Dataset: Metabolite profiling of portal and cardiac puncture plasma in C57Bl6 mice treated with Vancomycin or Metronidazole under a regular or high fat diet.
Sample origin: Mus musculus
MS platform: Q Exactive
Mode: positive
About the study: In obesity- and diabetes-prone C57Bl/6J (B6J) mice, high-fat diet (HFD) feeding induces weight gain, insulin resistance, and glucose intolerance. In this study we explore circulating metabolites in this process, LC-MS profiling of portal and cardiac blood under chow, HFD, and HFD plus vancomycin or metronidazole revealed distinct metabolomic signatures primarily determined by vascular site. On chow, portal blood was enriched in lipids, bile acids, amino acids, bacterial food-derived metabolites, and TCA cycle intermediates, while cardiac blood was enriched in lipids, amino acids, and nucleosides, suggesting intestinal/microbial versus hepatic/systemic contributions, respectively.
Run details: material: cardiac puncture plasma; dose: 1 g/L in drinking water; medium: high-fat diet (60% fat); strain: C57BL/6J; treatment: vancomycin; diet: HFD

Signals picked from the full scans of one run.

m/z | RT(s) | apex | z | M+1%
140.999 | 21 | 2.4e6 | - | -
203.051 | 21 | 2.9e5 | - | -
72.080 | 21 | 2.4e5 | - | -
204.048 | 21 | 1.6e6 | - | -
186.195 | 21 | 7.3e5 | 1 | 8
212.211 | 21 | 7.1e5 | 1 | 12
216.242 | 21 | 5.4e5 | 1 | 13
184.180 | 21 | 4.8e5 | 1 | 13
188.211 | 21 | 4.6e5 | 1 | 9
104.106 | 21 | 3.6e5 | - | -
758.560 | 21 | 2.7e5 | 1 | 34
118.085 | 21 | 2.5e5 | - | -
153.138 | 21 | 1.8e5 | - | -
199.216 | 21 | 2.4e6 | 1 | 10
171.184 | 21 | 2.2e6 | 1 | 11
242.257 | 21 | 2.1e6 | 1 | 14
144.137 | 21 | 1.9e6 | 1 | 10
240.241 | 21 | 1.8e6 | 1 | 13
141.138 | 21 | 1.5e6 | 1 | 10
117.138 | 21 | 1.3e6 | - | -
118.122 | 21 | 7.8e5 | 1 | 6
87.091 | 21 | 4.6e5 | - | -
88.075 | 21 | 4.6e5 | - | -
86.096 | 21 | 4.5e5 | - | -
184.984 | 21 | 4.4e5 | 1 | 7
130.158 | 21 | 4.4e5 | - | -
118.064 | 21 | 4.0e5 | - | -
212.073 | 21 | 3.5e5 | 1 | 9
187.216 | 21 | 3.4e5 | - | -
156.149 | 21 | 3.3e5 | 1 | 15
116.106 | 21 | 3.3e5 | - | -
157.169 | 21 | 3.2e5 | - | -
244.273 | 21 | 3.0e5 | - | -
80.947 | 21 | 2.4e5 | - | -
146.153 | 21 | 2.3e5 | - | -
187.179 | 21 | 2.3e5 | - | -
90.976 | 21 | 2.2e5 | - | -
160.180 | 21 | 2.1e5 | - | -
113.107 | 21 | 1.9e5 | - | -
143.153 | 21 | 1.8e5 | - | -
284.204 | 21 | 5.9e5 | - | -
101.119 | 21 | 3.5e5 | - | -
328.230 | 21 | 2.4e5 | - | -
240.179 | 22 | 1.1e6 | - | -
186.980 | 22 | 1.7e5 | - | -
196.153 | 23 | 6.8e5 | 1 | 9
135.101 | 23 | 4.2e5 | - | -
114.091 | 24 | 2.5e5 | 1 | 12
144.981 | 24 | 5.0e5 | 1 | 6
163.132 | 25 | 9.9e5 | - | -
296.043 | 26 | 6.0e5 | - | -
75.099 | 27 | 4.4e5 | - | -
100.075 | 36 | 2.4e5 | - | -
83.060 | 39 | 1.8e5 | 1 | 6
79.021 | 40 | 8.3e5 | - | -
74.096 | 43 | 1.6e6 | - | -
79.021 | 43 | 8.5e5 | - | -
114.091 | 44 | 2.4e5 | - | -
102.127 | 46 | 3.7e5 | - | -
74.096 | 50 | 1.1e6 | - | -
171.148 | 50 | 6.2e5 | - | -
163.132 | 50 | 8.7e5 | - | -
130.060 | 51 | 5.0e5 | - | -
114.091 | 51 | 2.4e5 | - | -
140.106 | 51 | 2.1e5 | - | -
102.127 | 53 | 1.9e5 | - | -
79.021 | 53 | 7.8e5 | - | -
130.060 | 53 | 5.2e5 | - | -
173.077 | 54 | 3.9e5 | - | -
79.021 | 54 | 7.4e5 | - | -
114.091 | 54 | 2.3e5 | - | -
83.060 | 55 | 2.0e5 | - | -
223.987 | 55 | 4.5e5 | - | -
140.106 | 55 | 2.2e5 | - | -
114.091 | 56 | 2.4e5 | - | -
79.021 | 56 | 7.9e5 | - | -
130.060 | 57 | 5.2e5 | - | -
114.091 | 58 | 2.4e5 | - | -
177.038 | 59 | 7.8e5 | - | -
194.065 | 59 | 5.9e5 | 1 | 6
154.049 | 61 | 2.9e5 | - | -
266.031 | 61 | 1.9e5 | - | -
398.783 | 61 | 2.1e5 | - | -
396.785 | 61 | 2.1e5 | - | -
163.132 | 61 | 8.7e5 | - | -
79.021 | 61 | 7.4e5 | - | -
171.148 | 62 | 6.4e5 | - | -
211.110 | 63 | 4.0e5 | 1 | 14
168.122 | 63 | 4.6e5 | - | -
250.036 | 64 | 2.7e5 | - | -
114.091 | 64 | 2.5e5 | - | -
250.986 | 66 | 1.3e6 | - | -
256.174 | 66 | 4.0e5 | - | -
163.132 | 66 | 8.6e5 | - | -
168.122 | 66 | 4.5e5 | - | -
151.096 | 67 | 2.0e6 | 1 | 7
369.348 | 67 | 1.5e6 | 1 | 29
171.148 | 69 | 6.7e5 | - | -
212.148 | 71 | 2.0e5 | - | -
473.954 | 72 | 2.7e5 | - | -
241.002 | 72 | 7.2e5 | - | -
519.012 | 72 | 2.0e5 | - | -
146.979 | 72 | 2.0e5 | - | -
189.061 | 72 | 1.8e5 | - | -
171.148 | 72 | 6.1e5 | - | -
144.981 | 73 | 2.7e5 | - | -
195.122 | 74 | 2.7e6 | 1 | 9
239.147 | 74 | 9.4e5 | - | -
163.132 | 74 | 8.4e5 | - | -
79.021 | 74 | 6.6e5 | - | -
85.039 | 75 | 2.8e5 | - | -
296.043 | 78 | 4.1e5 | 1 | 4
173.077 | 78 | 3.2e5 | 1 | 6
85.039 | 78 | 2.5e5 | - | -
130.060 | 78 | 5.9e5 | - | -
116.984 | 80 | 4.6e5 | - | -
217.103 | 81 | 2.5e5 | - | -
85.039 | 81 | 2.2e5 | - | -
163.132 | 81 | 7.8e5 | - | -
140.106 | 82 | 2.4e5 | - | -
344.225 | 82 | 1.8e5 | - | -
308.889 | 83 | 2.5e5 | - | -
504.792 | 83 | 1.9e5 | - | -
114.986 | 83 | 6.4e5 | - | -
310.887 | 83 | 6.8e5 | - | -
312.885 | 83 | 6.6e5 | - | -
506.790 | 83 | 3.5e5 | - | -
508.788 | 83 | 3.4e5 | - | -
409.837 | 83 | 2.0e5 | - | -
116.984 | 84 | 6.6e5 | - | -
314.883 | 84 | 2.2e5 | - | -
163.132 | 84 | 7.9e5 | - | -
163.132 | 85 | 7.0e5 | - | -
86.096 | 86 | 2.7e5 | 1 | 5
283.173 | 87 | 1.9e5 | - | -
300.199 | 87 | 4.0e5 | - | -
295.224 | 90 | 1.2e6 | 1 | 19
732.607 | 90 | 8.8e5 | 1 | 44
319.224 | 90 | 4.9e5 | 1 | 22
277.214 | 90 | 3.9e5 | - | -
696.587 | 90 | 3.7e5 | 1 | 51
76.733 | 90 | 3.7e5 | - | -
311.219 | 90 | 3.1e5 | 1 | 22
730.590 | 90 | 3.0e5 | 1 | 52
243.209 | 90 | 2.8e5 | 1 | 19
76.732 | 90 | 2.0e5 | - | -
704.576 | 90 | 1.8e5 | 1 | 64
76.845 | 90 | 1.8e5 | - | -
666.613 | 91 | 9.9e5 | 1 | 51
663.567 | 91 | 3.9e5 | 1 | 41
161.131 | 91 | 3.9e5 | - | -
293.209 | 91 | 3.8e5 | 1 | 20
175.147 | 91 | 2.8e5 | 1 | 18
688.596 | 91 | 2.6e5 | 1 | 53
147.116 | 91 | 2.4e5 | 1 | 16
279.193 | 91 | 2.4e5 | - | -
367.333 | 92 | 8.9e5 | 1 | 28
776.223 | 92 | 6.0e5 | 1 | 73
687.565 | 92 | 1.8e5 | - | -
700.226 | 92 | 1.8e5 | 1 | 61
219.173 | 92 | 8.6e5 | - | -
515.410 | 92 | 3.3e5 | - | -
684.197 | 92 | 2.3e5 | 1 | 64
383.328 | 92 | 4.6e5 | - | -
610.179 | 92 | 4.4e5 | 1 | 55
662.566 | 92 | 2.6e5 | - | -
339.287 | 92 | 2.5e5 | 1 | 27
702.206 | 93 | 9.1e5 | 1 | 66
532.436 | 93 | 8.8e5 | 1 | 32
536.162 | 93 | 7.8e5 | 1 | 52
658.536 | 93 | 4.7e5 | 1 | 56
634.535 | 93 | 4.3e5 | 1 | 51
610.535 | 93 | 3.8e5 | 1 | 45
698.603 | 93 | 3.6e5 | 1 | 53
638.567 | 93 | 3.6e5 | 1 | 49
516.424 | 93 | 2.6e5 | 1 | 31
612.552 | 93 | 2.4e5 | 1 | 50
626.210 | 93 | 2.1e5 | 1 | 47
608.521 | 93 | 1.7e5 | 1 | 47
680.474 | 93 | 2.0e6 | 1 | 45
621.305 | 93 | 1.6e6 | 1 | 38
636.551 | 93 | 6.2e5 | 1 | 52
660.551 | 93 | 3.1e5 | 1 | 50
666.363 | 93 | 2.3e5 | 1 | 36
708.505 | 93 | 2.1e5 | 1 | 53
638.332 | 93 | 2.0e6 | 1 | 38
698.492 | 93 | 1.7e5 | - | -
628.189 | 94 | 1.2e6 | 1 | 56
313.271 | 94 | 1.9e5 | 1 | 26
144.981 | 94 | 1.9e5 | - | -
554.172 | 95 | 1.1e6 | 1 | 42
447.344 | 95 | 7.1e5 | 1 | 34
419.313 | 95 | 6.3e5 | 1 | 25
409.181 | 95 | 2.5e5 | 1 | 25
488.392 | 95 | 2.2e5 | 1 | 32
371.098 | 95 | 1.5e6 | 1 | 28
391.281 | 95 | 9.8e5 | 1 | 27
223.062 | 95 | 7.4e5 | - | -
682.357 | 95 | 4.9e5 | 1 | 42
445.117 | 95 | 3.0e5 | - | -
